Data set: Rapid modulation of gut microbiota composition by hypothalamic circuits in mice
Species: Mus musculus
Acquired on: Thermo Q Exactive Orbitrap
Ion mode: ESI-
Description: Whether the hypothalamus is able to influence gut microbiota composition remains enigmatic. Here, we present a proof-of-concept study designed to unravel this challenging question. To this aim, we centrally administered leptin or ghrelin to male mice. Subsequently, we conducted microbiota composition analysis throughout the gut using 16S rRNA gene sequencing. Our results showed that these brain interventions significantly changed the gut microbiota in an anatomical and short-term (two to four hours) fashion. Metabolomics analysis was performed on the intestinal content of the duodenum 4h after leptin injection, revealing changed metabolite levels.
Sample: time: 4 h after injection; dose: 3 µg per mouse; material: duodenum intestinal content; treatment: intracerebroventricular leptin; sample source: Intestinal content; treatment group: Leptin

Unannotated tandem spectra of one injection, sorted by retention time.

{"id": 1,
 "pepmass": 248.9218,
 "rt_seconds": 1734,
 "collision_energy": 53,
 "mz_array": [99.9269, 61.9884, 98.6583, 192.7447, 89.1732, 117.5588, 154.4251, 66.1985, 51.8034, 65.5056],
 "intensity_array": [100, 32, 15, 15, 14, 12, 12, 11, 11, 11]}

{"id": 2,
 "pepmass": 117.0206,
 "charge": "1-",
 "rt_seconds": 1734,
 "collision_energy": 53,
 "mz_array": [73.0298, 99.9269, 117.0210, 94.0936],
 "intensity_array": [100, 46, 16, 12]}

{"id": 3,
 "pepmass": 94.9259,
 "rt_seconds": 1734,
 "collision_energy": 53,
 "mz_array": [94.9264, 91.9921, 78.1886, 54.2208],
 "intensity_array": [100, 75, 41, 32]}

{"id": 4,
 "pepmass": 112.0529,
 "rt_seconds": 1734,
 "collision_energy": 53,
 "mz_array": [112.0531, 91.9943, 91.9891, 69.0394, 87.8670],
 "intensity_array": [100, 29, 28, 25, 20]}

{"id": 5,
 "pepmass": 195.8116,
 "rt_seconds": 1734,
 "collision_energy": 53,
 "mz_array": [160.8436, 91.9924, 61.9882, 108.0779, 149.9478, 148.8898, 104.0961, 110.0998],
 "intensity_array": [100, 40, 29, 28, 28, 27, 25, 25]}

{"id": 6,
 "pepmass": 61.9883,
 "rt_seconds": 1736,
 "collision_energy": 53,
 "mz_array": [61.9883],
 "intensity_array": [100]}

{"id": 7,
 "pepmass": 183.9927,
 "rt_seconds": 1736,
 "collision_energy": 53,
 "mz_array": [68.9959, 69.9992, 113.9902, 112.9872, 57.9757, 70.0761],
 "intensity_array": [100, 50, 19, 9, 5, 3]}

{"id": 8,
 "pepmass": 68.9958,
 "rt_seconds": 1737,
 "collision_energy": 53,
 "mz_array": [54.5514],
 "intensity_array": [100]}

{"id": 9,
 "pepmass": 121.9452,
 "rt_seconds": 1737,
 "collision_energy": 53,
 "mz_array": [61.9883, 62.2790, 92.1808, 80.8023],
 "intensity_array": [100, 3, 2, 2]}

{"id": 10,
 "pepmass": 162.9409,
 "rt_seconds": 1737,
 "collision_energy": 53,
 "mz_array": [61.9883, 111.3264, 57.5527, 55.1386, 50.6153, 63.9102],
 "intensity_array": [100, 3, 3, 3, 3, 3]}

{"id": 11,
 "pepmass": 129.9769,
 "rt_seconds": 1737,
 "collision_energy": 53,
 "mz_array": [61.9884, 91.9901, 121.8513, 69.0736],
 "intensity_array": [100, 7, 6, 4]}

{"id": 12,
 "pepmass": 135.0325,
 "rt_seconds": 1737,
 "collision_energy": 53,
 "mz_array": [92.0263, 135.0327, 65.0146, 91.9932, 66.0097],
 "intensity_array": [100, 69, 38, 23, 13]}

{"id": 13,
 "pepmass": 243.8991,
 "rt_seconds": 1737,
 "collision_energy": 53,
 "mz_array": [61.9883, 91.9895, 149.9377, 56.9326, 58.0817],
 "intensity_array": [100, 7, 5, 5, 5]}

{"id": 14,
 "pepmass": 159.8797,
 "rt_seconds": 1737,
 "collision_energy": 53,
 "mz_array": [61.9884, 141.8696, 159.8801, 63.8973],
 "intensity_array": [100, 78, 70, 17]}

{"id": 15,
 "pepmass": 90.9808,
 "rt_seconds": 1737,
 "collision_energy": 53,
 "mz_array": [56.6818, 59.2292, 56.4254, 50.9981],
 "intensity_array": [100, 93, 86, 73]}

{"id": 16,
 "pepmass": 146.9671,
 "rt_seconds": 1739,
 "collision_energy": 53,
 "mz_array": [61.9884],
 "intensity_array": [100]}

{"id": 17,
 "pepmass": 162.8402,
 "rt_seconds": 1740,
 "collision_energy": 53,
 "mz_array": [162.8405, 61.9884, 91.9929, 88.0701, 83.9996],
 "intensity_array": [100, 95, 6, 3, 3]}

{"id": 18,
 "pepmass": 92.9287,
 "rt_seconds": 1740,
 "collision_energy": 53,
 "mz_array": [92.9290, 65.0146, 76.9082],
 "intensity_array": [100, 87, 37]}

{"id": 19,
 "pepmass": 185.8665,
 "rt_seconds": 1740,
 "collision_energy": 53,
 "mz_array": [61.9884, 139.8743, 157.8847, 59.0769, 149.0087, 91.9891, 126.1138, 135.9648, 68.9909, 59.8886],
 "intensity_array": [100, 70, 26, 21, 19, 18, 17, 17, 16, 15]}

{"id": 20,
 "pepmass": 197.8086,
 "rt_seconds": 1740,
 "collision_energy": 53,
 "mz_array": [61.9883, 162.8399, 197.8085, 68.9959, 160.8427, 57.0537],
 "intensity_array": [100, 92, 31, 24, 21, 15]}

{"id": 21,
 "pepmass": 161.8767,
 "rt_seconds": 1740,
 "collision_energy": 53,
 "mz_array": [143.8671, 128.6889, 97.9916, 71.6870, 151.2223, 97.8179, 54.7950, 53.8102, 51.2975],
 "intensity_array": [100, 45, 42, 42, 41, 41, 36, 35, 35]}

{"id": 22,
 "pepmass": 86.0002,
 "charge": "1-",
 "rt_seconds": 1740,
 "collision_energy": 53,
 "mz_array": [59.1102],
 "intensity_array": [100]}

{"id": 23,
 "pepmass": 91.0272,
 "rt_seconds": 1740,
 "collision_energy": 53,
 "mz_array": [52.0985],
 "intensity_array": [100]}

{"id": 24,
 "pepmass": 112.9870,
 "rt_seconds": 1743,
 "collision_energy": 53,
 "mz_array": [68.9958, 112.9872],
 "intensity_array": [100, 3]}

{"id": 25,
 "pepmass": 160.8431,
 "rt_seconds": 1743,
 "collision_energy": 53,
 "mz_array": [160.8434, 130.3562, 83.6865, 70.5380],
 "intensity_array": [100, 3, 3, 2]}

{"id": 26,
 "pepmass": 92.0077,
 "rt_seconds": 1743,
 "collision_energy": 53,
 "mz_array": [69.4257, 68.5645, 62.7578, 50.2921],
 "intensity_array": [100, 96, 96, 92]}

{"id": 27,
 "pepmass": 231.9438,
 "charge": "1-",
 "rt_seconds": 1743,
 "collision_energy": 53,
 "mz_array": [61.9883, 99.9270, 91.9916, 146.9670, 114.9911, 52.0092],
 "intensity_array": [100, 11, 7, 3, 3, 2]}

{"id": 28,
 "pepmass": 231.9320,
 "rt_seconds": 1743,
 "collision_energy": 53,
 "mz_array": [61.9883, 99.9269, 91.9896, 164.8953, 113.0738, 98.8951],
 "intensity_array": [100, 16, 6, 4, 3, 3]}

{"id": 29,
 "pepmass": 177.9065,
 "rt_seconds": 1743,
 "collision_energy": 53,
 "mz_array": [61.9885, 126.1301, 91.9915, 109.9936, 51.0395, 70.9416],
 "intensity_array": [100, 14, 13, 13, 10, 10]}

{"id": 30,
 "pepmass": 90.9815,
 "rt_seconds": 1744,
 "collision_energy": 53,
 "mz_array": [68.7539, 65.4909, 79.7077],
 "intensity_array": [100, 93, 92]}

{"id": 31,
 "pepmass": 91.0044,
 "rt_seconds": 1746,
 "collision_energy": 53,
 "mz_array": [71.0391, 74.1037, 67.2887, 59.6426, 68.1517],
 "intensity_array": [100, 98, 95, 89, 86]}

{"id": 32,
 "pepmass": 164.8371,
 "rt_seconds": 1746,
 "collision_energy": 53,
 "mz_array": [164.8375, 61.9883, 76.9595, 129.9415, 53.0392, 126.1060, 91.9896, 76.9552, 81.9105],
 "intensity_array": [100, 20, 11, 11, 10, 10, 10, 9, 9]}

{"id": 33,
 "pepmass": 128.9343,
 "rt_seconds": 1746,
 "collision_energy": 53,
 "mz_array": [84.9437, 108.7014, 83.8099, 90.3100, 53.6083, 54.6793, 55.7926, 56.1250],
 "intensity_array": [100, 16, 16, 13, 13, 12, 10, 9]}

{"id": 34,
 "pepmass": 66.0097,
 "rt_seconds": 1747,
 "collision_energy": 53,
 "mz_array": [66.0099, 62.7476],
 "intensity_array": [100, 2]}

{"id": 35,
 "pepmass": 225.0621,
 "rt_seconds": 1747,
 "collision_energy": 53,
 "mz_array": [91.9899, 61.9883, 57.3108, 130.7010, 55.4772, 57.5449],
 "intensity_array": [100, 52, 48, 44, 39, 38]}

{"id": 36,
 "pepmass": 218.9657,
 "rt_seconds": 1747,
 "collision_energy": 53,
 "mz_array": [61.9883, 68.9959, 154.9491, 91.9932],
 "intensity_array": [100, 51, 38, 15]}

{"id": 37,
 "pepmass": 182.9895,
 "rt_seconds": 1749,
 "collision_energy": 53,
 "mz_array": [68.9958, 112.9872],
 "intensity_array": [100, 27]}

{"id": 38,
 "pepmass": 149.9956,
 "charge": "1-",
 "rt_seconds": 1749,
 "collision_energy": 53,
 "mz_array": [149.9958, 106.0059, 91.9905, 137.8266, 101.0775],
 "intensity_array": [100, 37, 28, 20, 18]}

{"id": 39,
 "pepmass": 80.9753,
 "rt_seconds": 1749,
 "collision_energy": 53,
 "mz_array": [62.3590, 55.9753],
 "intensity_array": [100, 96]}

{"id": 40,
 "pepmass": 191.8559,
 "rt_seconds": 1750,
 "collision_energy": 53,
 "mz_array": [61.9883, 145.8641, 163.8745, 92.7994, 160.4116, 99.1980, 53.2707, 67.4368, 68.3983],
 "intensity_array": [100, 38, 23, 8, 8, 8, 7, 7, 6]}

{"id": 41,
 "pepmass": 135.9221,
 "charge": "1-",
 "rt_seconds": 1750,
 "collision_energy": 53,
 "mz_array": [61.9884, 91.9906, 76.1048],
 "intensity_array": [100, 9, 7]}

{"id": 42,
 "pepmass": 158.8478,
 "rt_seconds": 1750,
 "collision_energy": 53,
 "mz_array": [158.8488, 68.9961, 73.9782, 103.9887],
 "intensity_array": [100, 47, 32, 31]}

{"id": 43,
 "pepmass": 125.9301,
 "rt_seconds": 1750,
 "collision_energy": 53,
 "mz_array": [125.9306, 91.9924, 73.9240, 66.9378],
 "intensity_array": [100, 84, 43, 43]}

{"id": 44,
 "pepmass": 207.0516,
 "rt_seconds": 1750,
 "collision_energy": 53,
 "mz_array": [61.9883, 196.7740, 171.9268, 131.8394],
 "intensity_array": [100, 16, 14, 14]}

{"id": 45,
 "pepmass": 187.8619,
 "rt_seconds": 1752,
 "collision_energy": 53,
 "mz_array": [61.9883, 141.8694, 159.8801, 187.8622],
 "intensity_array": [100, 60, 36, 6]}

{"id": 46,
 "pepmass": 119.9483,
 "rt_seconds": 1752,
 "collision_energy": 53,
 "mz_array": [61.9884],
 "intensity_array": [100]}

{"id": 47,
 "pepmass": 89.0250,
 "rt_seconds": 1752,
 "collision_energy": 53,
 "mz_array": [89.0251, 74.1954],
 "intensity_array": [100, 4]}

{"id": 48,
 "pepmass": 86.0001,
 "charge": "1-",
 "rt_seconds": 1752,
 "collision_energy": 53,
 "mz_array": [86.0002, 70.2307, 82.0727, 57.0273],
 "intensity_array": [100, 6, 6, 6]}

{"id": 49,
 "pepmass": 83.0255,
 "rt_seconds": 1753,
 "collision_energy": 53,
 "mz_array": [83.0255, 71.5008],
 "intensity_array": [100, 10]}

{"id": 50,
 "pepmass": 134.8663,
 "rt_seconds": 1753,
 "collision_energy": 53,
 "mz_array": [134.8669, 92.0262, 65.0148, 71.0813],
 "intensity_array": [100, 57, 29, 10]}

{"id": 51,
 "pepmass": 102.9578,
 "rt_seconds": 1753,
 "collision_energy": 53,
 "mz_array": [61.9886, 91.9921, 68.3881, 86.7408, 51.1546],
 "intensity_array": [100, 69, 54, 50, 42]}

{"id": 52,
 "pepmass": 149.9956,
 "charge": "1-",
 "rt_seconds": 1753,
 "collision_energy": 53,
 "mz_array": [108.0222, 99.1052, 58.0489, 55.9024],
 "intensity_array": [100, 72, 68, 56]}

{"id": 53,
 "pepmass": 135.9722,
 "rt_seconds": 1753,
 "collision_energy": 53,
 "mz_array": [61.9883, 135.9728, 129.3746, 78.9133, 83.4672],
 "intensity_array": [100, 12, 9, 9, 7]}

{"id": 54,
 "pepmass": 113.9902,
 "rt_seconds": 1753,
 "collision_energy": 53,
 "mz_array": [69.9993, 68.9959, 91.9898, 69.4040, 53.4353, 71.5193, 92.7741, 58.7946],
 "intensity_array": [100, 87, 49, 42, 41, 41, 41, 34]}

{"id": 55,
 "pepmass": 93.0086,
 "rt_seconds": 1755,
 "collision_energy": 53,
 "mz_array": [65.0145, 93.0104, 64.0067],
 "intensity_array": [100, 81, 36]}

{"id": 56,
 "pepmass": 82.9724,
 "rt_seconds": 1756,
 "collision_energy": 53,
 "mz_array": [62.3936, 68.5951, 78.4270, 54.1348],
 "intensity_array": [100, 88, 80, 76]}

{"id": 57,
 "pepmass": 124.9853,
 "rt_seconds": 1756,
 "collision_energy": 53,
 "mz_array": [61.9883, 96.9611, 91.9911, 78.0702],
 "intensity_array": [100, 12, 7, 4]}

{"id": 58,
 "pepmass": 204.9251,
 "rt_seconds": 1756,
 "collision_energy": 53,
 "mz_array": [61.9884, 91.9927, 196.0023, 56.0176],
 "intensity_array": [100, 9, 6, 5]}

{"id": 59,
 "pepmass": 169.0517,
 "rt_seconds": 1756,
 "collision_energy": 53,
 "mz_array": [91.9907, 121.7753, 116.8147, 128.3325, 83.0903, 119.2058, 108.2601, 115.9754, 74.8563, 50.2936],
 "intensity_array": [100, 69, 69, 66, 65, 63, 62, 60, 57, 54]}

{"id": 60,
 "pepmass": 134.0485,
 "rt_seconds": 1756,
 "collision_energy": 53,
 "mz_array": [134.0487, 91.9905, 68.5019, 57.7074],
 "intensity_array": [100, 27, 21, 18]}

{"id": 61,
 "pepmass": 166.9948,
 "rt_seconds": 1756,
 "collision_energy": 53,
 "mz_array": [68.9958, 139.4127, 103.9583, 63.1368],
 "intensity_array": [100, 19, 13, 12]}

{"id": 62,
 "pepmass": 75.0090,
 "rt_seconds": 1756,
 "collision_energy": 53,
 "mz_array": [75.0092, 62.7844, 51.2129],
 "intensity_array": [100, 17, 17]}

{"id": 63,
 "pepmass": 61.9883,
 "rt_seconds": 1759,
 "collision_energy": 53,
 "mz_array": [61.9884],
 "intensity_array": [100]}

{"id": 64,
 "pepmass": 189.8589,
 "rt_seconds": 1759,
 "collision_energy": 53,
 "mz_array": [61.9884, 143.8664, 161.8769, 189.8591, 91.9920],
 "intensity_array": [100, 63, 38, 7, 3]}

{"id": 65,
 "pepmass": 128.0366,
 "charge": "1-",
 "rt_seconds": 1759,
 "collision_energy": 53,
 "mz_array": [128.0369, 116.2828, 66.3143, 72.5621, 54.2445, 95.1341, 59.1692],
 "intensity_array": [100, 15, 14, 12, 12, 11, 11]}

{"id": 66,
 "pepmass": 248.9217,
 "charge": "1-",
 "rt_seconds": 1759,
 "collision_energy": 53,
 "mz_array": [99.9269, 61.9885, 91.9924, 149.8868, 115.9222],
 "intensity_array": [100, 32, 19, 18, 17]}

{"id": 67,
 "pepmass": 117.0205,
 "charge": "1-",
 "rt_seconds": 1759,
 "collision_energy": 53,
 "mz_array": [73.0298, 99.9271, 117.0206, 56.9640],
 "intensity_array": [100, 54, 41, 15]}

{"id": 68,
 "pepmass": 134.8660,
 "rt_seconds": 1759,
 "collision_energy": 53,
 "mz_array": [134.8669, 92.0262, 65.0145, 66.0098, 88.0956],
 "intensity_array": [100, 67, 27, 15, 10]}

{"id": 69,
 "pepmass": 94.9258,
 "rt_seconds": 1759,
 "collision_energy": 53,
 "mz_array": [94.9260, 61.4394, 85.8188, 57.8520, 56.7747, 64.2391, 54.6183],
 "intensity_array": [100, 40, 39, 37, 36, 36, 34]}

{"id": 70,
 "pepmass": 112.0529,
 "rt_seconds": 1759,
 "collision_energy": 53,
 "mz_array": [112.0531, 83.2668, 100.3266, 50.3371, 58.7405],
 "intensity_array": [100, 27, 25, 24, 22]}

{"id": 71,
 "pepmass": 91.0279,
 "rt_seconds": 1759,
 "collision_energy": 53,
 "mz_array": [85.5268, 59.8810, 62.9709],
 "intensity_array": [100, 88, 80]}

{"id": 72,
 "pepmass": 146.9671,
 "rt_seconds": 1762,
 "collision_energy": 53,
 "mz_array": [61.9884],
 "intensity_array": [100]}

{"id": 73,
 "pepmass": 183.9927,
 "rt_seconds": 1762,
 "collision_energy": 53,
 "mz_array": [68.9959, 69.9993, 113.9904, 112.9871, 91.9904, 124.0655, 133.0643, 59.0571, 53.0387],
 "intensity_array": [100, 50, 20, 13, 3, 3, 3, 3, 2]}

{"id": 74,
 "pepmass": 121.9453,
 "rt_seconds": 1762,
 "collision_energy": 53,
 "mz_array": [61.9882, 94.0304, 112.8712, 72.0397, 64.8952],
 "intensity_array": [100, 3, 2, 2, 2]}

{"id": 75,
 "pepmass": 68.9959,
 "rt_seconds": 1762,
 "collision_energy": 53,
 "mz_array": [67.0528],
 "intensity_array": [100]}

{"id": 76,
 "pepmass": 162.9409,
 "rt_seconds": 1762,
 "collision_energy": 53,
 "mz_array": [61.9884, 124.1708, 127.1451, 57.8073, 81.4790, 53.4811],
 "intensity_array": [100, 3, 3, 3, 3, 3]}

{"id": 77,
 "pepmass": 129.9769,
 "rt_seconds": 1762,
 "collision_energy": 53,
 "mz_array": [61.9883, 91.9889, 91.9941, 92.9568],
 "intensity_array": [100, 10, 6, 4]}

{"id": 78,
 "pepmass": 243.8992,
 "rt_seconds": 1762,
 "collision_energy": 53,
 "mz_array": [61.9883, 91.9934, 207.1479, 79.9395],
 "intensity_array": [100, 12, 10, 9]}

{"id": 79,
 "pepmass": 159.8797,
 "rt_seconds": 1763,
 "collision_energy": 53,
 "mz_array": [61.9883, 141.8701, 159.8809, 85.4401, 129.7689, 134.2355, 50.1535, 69.3489, 56.1285],
 "intensity_array": [100, 45, 33, 19, 19, 19, 19, 18, 17]}

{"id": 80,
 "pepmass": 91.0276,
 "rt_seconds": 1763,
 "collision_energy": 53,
 "mz_array": [65.8398, 60.4852, 50.5816, 60.6101],
 "intensity_array": [100, 94, 87, 87]}

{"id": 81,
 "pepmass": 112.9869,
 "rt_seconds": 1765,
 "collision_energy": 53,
 "mz_array": [68.9958, 112.9870],
 "intensity_array": [100, 5]}

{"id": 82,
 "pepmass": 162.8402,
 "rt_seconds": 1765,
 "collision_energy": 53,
 "mz_array": [61.9883, 162.8406, 156.4485, 68.5819, 50.9776],
 "intensity_array": [100, 85, 4, 3, 3]}

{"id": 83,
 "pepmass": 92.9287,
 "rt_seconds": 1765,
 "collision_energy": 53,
 "mz_array": [92.9291, 65.0149, 65.9988, 55.9904],
 "intensity_array": [100, 86, 28, 23]}

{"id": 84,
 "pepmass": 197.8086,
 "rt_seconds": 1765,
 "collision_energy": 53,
 "mz_array": [61.9885, 162.8409, 197.8088, 160.8435, 134.1737, 56.0724, 56.9097],
 "intensity_array": [100, 74, 42, 35, 20, 18, 16]}

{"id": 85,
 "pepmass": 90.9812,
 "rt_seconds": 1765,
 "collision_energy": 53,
 "mz_array": [75.8685, 74.1305, 50.6075, 50.0674, 51.5205],
 "intensity_array": [100, 97, 82, 79, 78]}

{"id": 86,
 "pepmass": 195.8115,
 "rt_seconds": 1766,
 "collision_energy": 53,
 "mz_array": [160.8435, 61.9881, 70.9497],
 "intensity_array": [100, 48, 21]}

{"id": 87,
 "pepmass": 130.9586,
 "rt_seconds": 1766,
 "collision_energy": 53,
 "mz_array": [91.9900, 86.9407, 75.8899, 96.3984, 83.5646, 70.3522],
 "intensity_array": [100, 67, 62, 62, 62, 57]}

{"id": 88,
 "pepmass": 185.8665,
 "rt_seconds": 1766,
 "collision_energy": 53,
 "mz_array": [61.9885, 91.9927, 139.8740, 94.0258, 165.0602, 105.1274, 183.1651, 134.0268, 73.0192, 54.0122],
 "intensity_array": [100, 56, 40, 37, 35, 35, 34, 33, 29, 26]}

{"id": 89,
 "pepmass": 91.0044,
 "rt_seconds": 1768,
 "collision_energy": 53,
 "mz_array": [72.7907, 84.9793],
 "intensity_array": [100, 81]}

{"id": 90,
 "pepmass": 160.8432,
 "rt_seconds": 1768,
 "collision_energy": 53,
 "mz_array": [160.8434, 91.9930, 98.7388, 112.1848, 67.4699, 51.4582, 50.1799],
 "intensity_array": [100, 6, 5, 5, 5, 4, 4]}

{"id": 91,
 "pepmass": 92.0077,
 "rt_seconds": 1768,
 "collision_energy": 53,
 "mz_array": [86.9482, 65.3435],
 "intensity_array": [100, 91]}

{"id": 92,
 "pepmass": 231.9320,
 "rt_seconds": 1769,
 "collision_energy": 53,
 "mz_array": [61.9883, 91.9907, 99.9269, 115.9530, 56.9586],
 "intensity_array": [100, 10, 10, 3, 3]}

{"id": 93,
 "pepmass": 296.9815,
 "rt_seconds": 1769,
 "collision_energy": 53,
 "mz_array": [68.9959, 91.9933, 79.8705, 124.1081],
 "intensity_array": [100, 36, 23, 21]}

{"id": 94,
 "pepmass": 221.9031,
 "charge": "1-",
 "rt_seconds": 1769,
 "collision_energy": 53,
 "mz_array": [91.9900, 193.0756, 68.0475, 77.9014, 65.9382],
 "intensity_array": [100, 62, 52, 46, 44]}

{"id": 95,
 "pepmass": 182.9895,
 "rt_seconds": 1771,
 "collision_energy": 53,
 "mz_array": [68.9958, 112.9871],
 "intensity_array": [100, 30]}

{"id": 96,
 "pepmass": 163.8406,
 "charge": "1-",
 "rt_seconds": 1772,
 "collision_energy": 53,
 "mz_array": [61.9884, 75.2744, 119.6626, 61.8990, 71.5022, 56.7780, 108.5771, 50.9964, 54.1365],
 "intensity_array": [100, 30, 30, 29, 28, 25, 25, 24, 23]}

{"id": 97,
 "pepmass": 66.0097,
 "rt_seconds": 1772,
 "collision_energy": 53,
 "mz_array": [66.0098, 58.2015, 55.2013, 60.0331, 53.2754],
 "intensity_array": [100, 2, 2, 1, 1]}

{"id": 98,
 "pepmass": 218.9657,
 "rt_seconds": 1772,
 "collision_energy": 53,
 "mz_array": [61.9884, 68.9961, 91.9896, 154.9491, 159.9897, 112.9871, 140.8624, 97.0141, 174.0653, 117.8849],
 "intensity_array": [100, 90, 37, 26, 24, 22, 22, 21, 20, 20]}

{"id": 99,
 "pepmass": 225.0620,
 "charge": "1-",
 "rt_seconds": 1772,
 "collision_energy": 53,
 "mz_array": [91.9922, 199.9009, 128.0464, 71.9133, 181.9690],
 "intensity_array": [100, 67, 64, 58, 57]}

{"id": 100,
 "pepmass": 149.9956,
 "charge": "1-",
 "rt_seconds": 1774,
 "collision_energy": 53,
 "mz_array": [149.9959, 106.0060, 91.9911, 69.5718, 81.2749, 114.6843, 52.7297, 50.3897],
 "intensity_array": [100, 70, 55, 23, 22, 22, 19, 19]}
